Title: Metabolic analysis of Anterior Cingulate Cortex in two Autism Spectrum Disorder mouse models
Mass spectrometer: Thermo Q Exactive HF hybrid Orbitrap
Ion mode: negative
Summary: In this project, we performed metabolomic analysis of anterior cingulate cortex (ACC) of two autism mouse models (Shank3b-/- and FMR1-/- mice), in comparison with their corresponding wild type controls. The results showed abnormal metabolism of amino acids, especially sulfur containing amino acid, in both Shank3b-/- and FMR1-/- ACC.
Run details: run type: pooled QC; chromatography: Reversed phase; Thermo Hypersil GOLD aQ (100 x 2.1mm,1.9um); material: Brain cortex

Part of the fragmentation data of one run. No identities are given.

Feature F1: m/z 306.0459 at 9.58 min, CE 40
Major (over 20%): 79.0795	174.0253	175.0210	256.0348	262.7910	272.9085	288.0341	302.2852

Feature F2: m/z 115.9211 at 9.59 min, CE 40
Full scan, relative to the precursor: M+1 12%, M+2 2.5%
Major (over 20%): 99.9261	115.9210
Minor (up to 20%): 100.9263

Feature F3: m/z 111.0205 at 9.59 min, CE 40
Major (over 20%): 74.0301	80.9652	111.0204

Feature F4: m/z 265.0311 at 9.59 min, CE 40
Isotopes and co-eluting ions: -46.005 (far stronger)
Major (over 20%): 101.1325	133.0092	142.9254	265.0318
Minor (up to 20%): 52.9550	62.9717	232.2445

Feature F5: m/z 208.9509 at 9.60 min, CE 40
Major (over 20%): 59.0141	178.9117	208.9513
Minor (up to 20%): 85.9260	107.9278	129.9025	177.9028	193.0290

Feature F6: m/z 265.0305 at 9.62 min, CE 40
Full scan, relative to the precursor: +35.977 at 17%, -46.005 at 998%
Major (over 20%): 133.0094	142.9251	221.0243	265.0322

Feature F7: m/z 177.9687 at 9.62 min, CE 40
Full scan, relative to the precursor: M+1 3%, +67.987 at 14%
Major (over 20%): 59.0141
Minor (up to 20%): 90.9237	91.9317

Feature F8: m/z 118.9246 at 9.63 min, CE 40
Major (over 20%): 118.9246
Minor (up to 20%): 99.9259	101.9241	101.9304

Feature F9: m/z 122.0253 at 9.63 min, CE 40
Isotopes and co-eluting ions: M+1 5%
Major (over 20%): 66.0352	94.0301	122.0253

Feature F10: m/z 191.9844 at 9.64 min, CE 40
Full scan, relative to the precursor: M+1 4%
Major (over 20%): 59.0140
Minor (up to 20%): 107.9264	132.1576	155.8319	174.8101

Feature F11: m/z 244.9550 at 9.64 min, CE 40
Major (over 20%): 142.9253	244.9555
Minor (up to 20%): 85.0890	143.9254

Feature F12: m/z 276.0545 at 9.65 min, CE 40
Major (over 20%): 83.0045	85.0976	130.0177	131.0145	160.1965	200.0675	232.0467	276.0544

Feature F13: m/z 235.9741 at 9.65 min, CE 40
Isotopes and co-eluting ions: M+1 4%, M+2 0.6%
Major (over 20%): 59.0140
Minor (up to 20%): 191.9846	208.9509	235.9743

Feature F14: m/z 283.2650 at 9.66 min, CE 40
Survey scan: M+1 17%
Major (over 20%): 283.2650
Minor (up to 20%): 70.8154

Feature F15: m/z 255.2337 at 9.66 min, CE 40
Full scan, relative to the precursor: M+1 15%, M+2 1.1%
Major (over 20%): 255.2337
Minor (up to 20%): 63.8078

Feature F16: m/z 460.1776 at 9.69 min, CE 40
Major (over 20%): 101.1376	295.8444	299.0787	306.0760	309.6708	333.0390	340.9916

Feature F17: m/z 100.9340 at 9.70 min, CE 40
Major (over 20%): 100.9339
Minor (up to 20%): 68.9979	73.8871

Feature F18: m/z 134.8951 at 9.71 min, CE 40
Major (over 20%): 134.8950
Minor (up to 20%): 93.0347	99.9261	117.9190

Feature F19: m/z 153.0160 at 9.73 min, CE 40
Major (over 20%): 133.0097	153.0154
Minor (up to 20%): 100.9472	129.8980	135.9763

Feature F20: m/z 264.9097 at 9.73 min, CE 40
Major (over 20%): 131.0139	133.0100	142.9254	220.9050	221.0230	264.9102
Minor (up to 20%): 70.9318	248.2135

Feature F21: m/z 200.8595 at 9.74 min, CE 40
Major (over 20%): 99.9262	200.8597
Minor (up to 20%): 59.0141	100.9261

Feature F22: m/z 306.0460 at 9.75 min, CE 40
Major (over 20%): 174.0241	215.7927	288.0349	302.2737	302.3103

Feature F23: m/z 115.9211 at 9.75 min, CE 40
Major (over 20%): 99.9261	115.9210
Minor (up to 20%): 100.9263

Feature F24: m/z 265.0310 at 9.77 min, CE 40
Major (over 20%): 133.0097	142.9254	220.9018	221.0247	265.0323
Minor (up to 20%): 73.0646	127.9092	131.0147	133.0198

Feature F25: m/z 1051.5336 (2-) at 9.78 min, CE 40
Major (over 20%): 1043.0209	1051.5271
Minor (up to 20%): 188.0738	204.3947	255.9130	259.1006	600.1340	695.4017	778.9550	903.9380	918.1674	1127.3046	1166.1211	1582.9016

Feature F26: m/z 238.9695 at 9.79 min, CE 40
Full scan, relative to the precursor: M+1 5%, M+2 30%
Major (over 20%): 59.0140	116.9289
Minor (up to 20%): 61.0180	77.8766	142.9261	176.8960	194.8885	194.9058	211.9454	220.9022	238.9702

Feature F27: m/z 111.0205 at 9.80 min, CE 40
Major (over 20%): 72.5953	83.2124	111.0204

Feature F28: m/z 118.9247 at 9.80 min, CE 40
Major (over 20%): 118.9247
Minor (up to 20%): 99.9262	101.9243	101.9309

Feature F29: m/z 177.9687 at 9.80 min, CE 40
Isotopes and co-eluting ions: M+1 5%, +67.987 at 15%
Major (over 20%): 59.0140
Minor (up to 20%): 80.9687	91.9319	111.9046

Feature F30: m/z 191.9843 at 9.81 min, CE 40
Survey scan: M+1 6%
Major (over 20%): 59.0140
Minor (up to 20%): 84.8663	90.9240	97.8923	106.8821	107.9266
